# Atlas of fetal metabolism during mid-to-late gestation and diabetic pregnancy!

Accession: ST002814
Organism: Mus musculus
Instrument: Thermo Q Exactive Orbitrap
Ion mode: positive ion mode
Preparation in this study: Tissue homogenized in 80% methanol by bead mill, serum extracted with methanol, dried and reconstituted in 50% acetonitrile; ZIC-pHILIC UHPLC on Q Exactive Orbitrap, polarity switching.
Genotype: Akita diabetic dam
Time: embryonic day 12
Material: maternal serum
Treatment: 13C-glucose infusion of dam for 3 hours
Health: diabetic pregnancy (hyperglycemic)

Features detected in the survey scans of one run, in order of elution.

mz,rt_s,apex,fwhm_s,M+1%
159.1123,156,1.5e5,40,-
153.0448,156,5.5e4,31,-
123.0188,159,1.6e5,31,-
154.0493,159,1.4e5,40,-
123.0597,159,8.7e4,28,-
204.0684,159,7.7e4,75,-
123.0588,159,6.9e4,28,-
248.1678,159,6.7e4,25,-
785.5830,159,5.5e4,25,-
468.1894,159,4.3e4,25,-
192.0683,162,2.6e5,52,-
282.4006,162,2.0e5,15,-
130.0859,162,1.4e5,52,-
153.0904,162,1.4e5,21,-
291.1903,162,9.3e4,46,-
400.2424,162,9.0e4,123,-
136.0389,162,8.7e4,31,-
434.3358,162,6.6e4,25,-
175.0473,162,4.9e4,34,-
102.0914,162,4.0e4,92,-
304.2985,165,3.0e5,43,-
262.0230,165,1.9e5,47,-
178.0527,165,1.2e5,53,-
130.0648,165,6.9e4,40,-
231.1330,165,6.2e4,53,-
212.0833,165,4.5e4,19,-
197.0567,165,4.0e4,34,-
309.3249,168,3.4e5,50,22
188.0912,168,2.7e5,59,-
190.0857,168,1.8e5,50,-
123.0694,168,1.3e5,40,-
116.0705,168,9.9e4,75,-
153.0854,168,5.4e4,31,-
157.0855,168,4.7e4,41,-
177.1309,168,4.1e4,31,-
233.1852,168,3.7e4,28,-
188.1555,168,3.6e4,25,-
233.0912,171,3.1e5,50,15
232.1534,171,2.1e5,57,-
176.0370,171,2.0e5,50,-
271.0735,171,1.2e5,41,-
190.0492,171,8.3e4,56,-
210.1341,171,6.1e4,34,-
212.1021,171,4.9e4,28,-
297.1432,171,4.6e4,60,-
295.3096,171,4.4e4,28,-
244.9966,171,4.1e4,41,-
200.1390,171,3.8e4,38,-
277.0631,171,3.5e4,35,-
380.0853,174,2.7e5,59,12
206.0842,174,1.1e5,21,-
313.1742,174,4.4e4,106,-
85.0651,174,4.2e4,35,-
128.0703,174,3.7e4,70,-
147.0760,174,2.7e4,35,-
190.1067,177,3.2e5,150,-
144.0651,177,2.9e5,60,-
142.0859,177,1.6e5,62,-
109.0318,177,6.6e4,29,-
125.0707,177,5.4e4,232,-
113.0709,177,4.6e4,35,-
224.1849,177,3.4e4,96,-
151.1113,177,2.4e4,102,-
169.0602,180,1.4e5,54,-
146.0807,180,1.3e5,104,-
286.1021,180,1.1e5,47,-
168.1014,180,1.0e5,47,-
192.1516,180,6.8e4,19,-
240.9993,180,5.2e4,45,-
118.1225,180,4.4e4,38,-
193.1329,180,2.3e4,103,-
354.2833,180,2.3e4,121,-
168.0650,184,7.4e4,35,-
221.0145,184,6.8e4,48,-
154.0606,184,4.6e4,54,-
170.0806,184,4.2e4,57,-
146.9798,184,2.9e4,93,-
219.0176,187,1.9e5,51,-
151.0610,187,6.1e4,47,-
134.0808,187,4.5e4,57,-
282.2213,187,3.6e4,45,-
211.1432,187,2.7e4,54,-
199.1686,187,2.3e4,64,-
377.1438,187,2.3e4,38,-
201.1116,187,1.8e4,42,-
283.1025,190,6.5e4,45,-
113.0345,190,3.0e4,45,-
172.0422,190,1.9e4,35,-
244.1897,190,1.8e4,70,-
242.9964,190,1.8e4,32,-
224.0909,193,2.2e5,51,15
223.1069,193,1.2e5,41,-
212.0585,193,6.1e4,22,-
150.1120,193,4.9e4,58,-
309.1431,193,4.8e4,38,-
236.0440,193,4.2e4,48,-
174.0755,193,4.1e4,83,-
228.0618,193,3.3e4,35,-
244.0362,193,2.3e4,25,-
237.1224,193,2.2e4,48,-
198.1119,193,2.2e4,64,-
128.9532,193,1.7e4,29,-
212.0148,196,5.8e4,16,-
192.0647,196,4.6e4,45,-
102.0551,196,2.6e4,70,-
228.2677,196,2.5e4,51,-
180.1013,196,2.2e4,70,-
133.0791,196,2.1e4,77,-
187.1072,196,1.5e4,25,-
184.0961,200,2.0e4,54,-
182.0807,200,2.0e4,57,-
226.1275,200,1.6e4,22,-
242.0990,203,1.0e5,42,-
253.2629,203,4.3e4,57,-
136.0753,203,2.5e4,55,-
323.1799,203,2.1e4,35,-
304.2470,203,1.9e4,22,-
217.1175,206,1.4e5,61,12
261.0277,206,6.6e4,51,-
257.9796,206,3.9e4,22,-
151.0861,206,3.7e4,29,-
234.1498,206,3.4e4,45,-
620.3141,206,2.8e4,26,-
248.0691,206,2.3e4,22,-
227.1016,206,1.7e4,54,-
260.1482,206,1.3e4,16,-
313.9819,206,1.3e4,19,-
256.1645,209,9.1e4,123,-
258.1074,209,8.7e4,45,-
212.0859,209,6.8e4,64,-
268.1030,209,6.6e4,48,-
145.0967,209,4.3e4,70,-
257.1120,209,3.5e4,39,-
342.2007,209,3.5e4,96,-
156.0415,209,2.1e4,19,-
88.0218,209,2.1e4,32,-
365.2053,209,1.9e4,58,-
218.1015,209,1.8e4,71,-
396.9142,209,1.7e4,42,-
231.0832,209,1.3e4,16,-
139.0498,212,1.1e5,79,-
167.0445,212,9.1e4,38,18
242.1125,212,9.0e4,48,-
126.0659,212,5.1e4,51,-
124.0391,212,4.9e4,45,-
217.0812,212,4.4e4,70,-
245.0261,212,2.5e4,19,-
240.0705,212,2.3e4,23,-
391.9587,212,2.0e4,39,-
195.0733,212,1.9e4,35,-
186.1063,212,1.7e4,51,-
197.1280,212,1.6e4,26,-
327.1538,212,1.4e4,16,-
160.0963,215,2.8e5,104,9
250.1275,219,2.2e5,45,29
213.0515,219,6.8e4,39,-
139.0419,219,4.5e4,38,-
384.1782,219,4.1e4,52,-
136.0614,219,3.7e4,45,-
245.1487,219,3.0e4,96,-
203.1018,219,1.7e4,54,-
165.0753,219,1.4e4,16,-
231.1154,219,1.3e4,26,-
176.0700,222,1.5e5,35,10
171.0758,222,9.4e4,51,-
256.1475,222,8.4e4,45,-
114.0541,222,7.1e4,13,-
293.2573,222,5.8e4,38,-
186.0754,222,4.2e4,45,-
253.1373,222,3.2e4,39,-
271.0923,222,2.9e4,51,-
183.0411,222,2.7e4,58,-
182.1017,222,2.4e4,42,-
162.0544,222,2.3e4,86,-
234.9816,222,2.3e4,35,-
246.0962,222,1.3e4,23,-
168.0318,225,8.1e4,32,-
176.0911,225,7.2e4,90,-
115.0865,225,5.7e4,26,-
328.1374,225,4.8e4,42,36
190.0139,225,3.1e4,35,-
395.3363,225,2.5e4,20,-
114.0609,225,2.4e4,29,-
282.2973,225,2.3e4,19,-
334.1575,225,1.9e4,38,-
242.1569,225,1.7e4,74,-
199.0724,225,1.3e4,19,-
234.1691,225,1.3e4,16,-
218.1379,228,1.8e5,51,15
114.0979,228,8.8e4,19,-
227.1240,228,7.4e4,26,-
114.0703,228,5.9e4,32,-
136.0477,228,5.3e4,38,-
114.0628,228,4.1e4,32,-
90.0552,228,3.5e4,61,-
158.1116,228,3.0e4,16,-
600.3535,228,2.3e4,26,-
174.0577,228,2.3e4,51,-
122.0268,228,2.3e4,67,-
255.1432,228,2.2e4,48,-
211.9954,228,2.2e4,29,-
252.1431,228,2.0e4,58,-
241.1059,228,2.0e4,48,-
178.0350,228,1.6e4,51,-
236.1118,228,1.3e4,45,-
300.1193,232,3.4e5,58,10
166.0724,232,3.2e5,42,10
325.1525,232,1.2e5,32,15
185.0566,232,1.1e5,35,-
115.0631,232,9.5e4,35,-
149.0803,232,8.9e4,32,-
212.1758,232,7.1e4,64,-
120.0654,232,5.6e4,83,-
158.1690,232,4.1e4,19,-
158.1103,232,3.5e4,35,-
371.1578,232,2.9e4,22,-
158.0919,232,2.6e4,22,-
141.1130,232,1.9e4,73,-
332.1840,232,1.8e4,80,-
213.1589,232,1.7e4,61,-
170.0919,232,1.7e4,19,-
511.2062,232,1.6e4,29,-
352.1963,232,1.6e4,13,-
401.1003,232,1.4e4,29,-
182.0474,232,1.4e4,35,-
225.1224,232,1.2e4,23,-
114.0551,235,3.3e5,42,8
141.0654,235,2.9e5,38,7
166.1062,235,1.6e5,32,7
199.1559,235,8.0e4,26,28
212.0838,235,7.1e4,64,-
138.0545,235,6.9e4,42,-
158.1389,235,6.5e4,29,-
166.1005,235,6.2e4,13,-
214.0501,235,4.9e4,29,-
237.0861,235,4.6e4,22,-
175.1072,235,4.1e4,38,-
350.1345,235,3.9e4,25,-
166.0969,235,3.6e4,51,-
212.0739,235,3.6e4,26,-
447.3572,235,3.4e4,22,-
346.1304,235,3.3e4,25,-
212.1158,235,3.0e4,32,-
166.0675,235,3.0e4,13,-
297.1635,235,2.8e4,23,-
179.0907,235,2.3e4,38,-
434.0367,235,1.9e4,58,-
269.1484,235,1.7e4,19,-
169.1330,235,1.5e4,54,-
377.1723,238,3.1e5,25,18
226.0813,238,2.8e5,35,13
148.1327,238,2.1e5,25,-
294.1534,238,2.0e5,39,31
315.1570,238,1.6e5,176,-
331.1636,238,1.6e5,16,22
181.0522,238,1.5e5,35,-
241.1537,238,1.2e5,133,-
212.1278,238,1.2e5,90,-
188.0674,238,1.1e5,39,-
200.2365,238,1.1e5,38,-
404.2162,238,1.0e5,29,25
114.0336,238,9.8e4,35,-
167.0829,238,9.2e4,22,-
186.1118,238,8.9e4,83,-
652.3736,238,7.8e4,29,47
300.1733,238,7.4e4,42,-
149.0593,238,6.9e4,32,-
114.0695,238,5.1e4,35,-
322.1011,238,4.8e4,58,-
131.0489,238,4.0e4,32,-
118.0650,238,3.7e4,45,-
244.0624,238,2.9e4,29,-
212.0526,238,2.9e4,90,-
177.1114,238,2.9e4,93,-
215.1018,238,2.9e4,87,-
113.0597,238,2.9e4,42,-
340.0921,238,2.8e4,45,-
114.0499,238,2.8e4,35,-
207.0387,238,2.6e4,49,-
171.1370,238,2.6e4,130,-
195.0872,238,2.5e4,71,-
472.1795,238,2.5e4,32,-
163.0529,238,2.4e4,77,-
324.1273,238,2.3e4,22,-
114.0827,238,2.0e4,26,-
385.1950,238,2.0e4,16,-
207.1122,238,2.0e4,12,-
77.0383,238,1.8e4,12,-
91.0538,238,1.7e4,22,-
229.1174,238,1.7e4,57,-
415.2094,238,1.3e4,48,-
166.0607,241,2.2e5,25,-
166.0929,241,1.5e5,25,-
298.1132,241,1.2e5,39,-
166.1441,241,1.2e5,22,-
338.0853,241,1.1e5,42,-
166.0915,241,1.0e5,29,-
210.0495,241,8.1e4,32,-
212.1048,241,7.7e4,39,-
166.0952,241,6.2e4,25,-
103.0543,241,6.1e4,35,-
166.1161,241,5.5e4,32,-
114.0993,241,4.6e4,49,-
526.2163,241,3.9e4,25,-
361.1377,241,3.4e4,52,-
143.1175,241,3.2e4,48,-
158.1709,241,2.5e4,45,-
212.1079,241,2.5e4,35,-
208.1172,241,2.1e4,29,-
413.1216,241,2.0e4,32,-
152.0371,241,1.9e4,29,-
107.0490,241,1.7e4,12,-
150.0757,241,1.5e4,19,-
173.0804,241,1.4e4,48,-
119.0701,244,3.0e5,9,6
162.0755,244,2.2e5,35,-
302.1584,244,9.2e4,16,-
114.0528,244,7.8e4,19,-
158.0963,244,5.3e4,45,-
266.1393,244,4.1e4,19,-
137.0975,244,3.8e4,12,-
382.1986,244,3.6e4,64,-
344.1054,244,2.8e4,48,-
184.1171,244,2.6e4,32,-
376.0403,244,2.4e4,35,-
401.2458,244,2.3e4,61,-
342.0988,244,1.6e4,39,-
166.0635,247,2.0e5,25,-
159.0622,247,1.9e5,19,-
298.1655,247,1.6e5,19,-
281.1390,247,1.5e5,23,-
258.0799,247,1.4e5,22,-
446.2170,247,1.0e5,13,-
252.1239,247,8.7e4,19,-
101.0598,247,7.6e4,26,-
114.0801,247,6.7e4,26,-
406.1315,247,5.0e4,16,-
384.2013,247,3.7e4,16,-
280.1428,247,3.3e4,16,-
303.1203,247,3.2e4,16,-
301.1378,247,3.2e4,35,-
257.0837,247,3.0e4,22,-
166.0494,247,2.7e4,42,-
445.2204,247,2.6e4,13,-
117.1021,247,2.6e4,38,-
255.1338,247,2.4e4,16,-
402.1384,247,2.4e4,13,-
252.0527,247,1.9e4,16,-
476.2579,247,1.9e4,32,-
88.0667,251,1.0e5,20,-
88.0972,251,7.2e4,10,-
88.0782,251,5.3e4,13,-
253.1432,251,2.9e4,16,-
297.1693,251,2.8e4,16,-
302.1238,251,1.9e4,23,-
104.0426,251,1.3e4,45,-
254.1395,254,1.1e5,19,-
299.1619,254,8.9e4,13,-
227.1380,254,7.4e4,39,-
89.0729,254,3.9e4,20,-
341.0954,254,3.7e4,76,-
237.1131,254,3.4e4,16,-
137.0749,254,3.0e4,13,-
574.3624,254,2.8e4,29,-
326.2056,254,2.6e4,13,-
781.2517,254,2.4e4,36,-
200.0911,254,1.7e4,58,-
202.0680,254,1.6e4,45,-
268.1743,257,2.4e5,16,-
88.0846,257,1.3e5,20,-
144.1208,257,1.0e5,23,-
148.0962,257,6.3e4,39,-
144.1074,257,5.5e4,35,-
368.2069,257,5.0e4,20,-
175.0706,257,4.6e4,29,-
194.0474,257,3.1e4,39,-
129.1020,257,2.4e4,13,-
137.0262,257,2.3e4,13,-
350.1430,257,2.1e4,26,-
316.1354,257,2.1e4,45,-
299.1696,257,1.9e4,32,-
148.0599,257,1.8e4,39,-
271.1386,257,1.7e4,20,-
115.1229,257,1.6e4,55,-
412.2330,260,1.2e5,16,-
262.1637,260,1.1e5,45,17
132.0799,260,1.0e5,13,-
144.0836,260,9.7e4,35,-
144.0556,260,8.5e4,32,-
137.0453,260,7.7e4,20,-
212.0135,260,7.2e4,39,-
187.0707,260,6.8e4,23,-
212.1025,260,6.7e4,39,-
372.1469,260,6.5e4,20,-
212.1112,260,6.0e4,16,-
144.0948,260,5.8e4,13,-
339.0890,260,5.8e4,39,-
176.0652,260,5.4e4,26,-
297.1794,260,4.1e4,17,-
149.1167,260,3.6e4,242,-
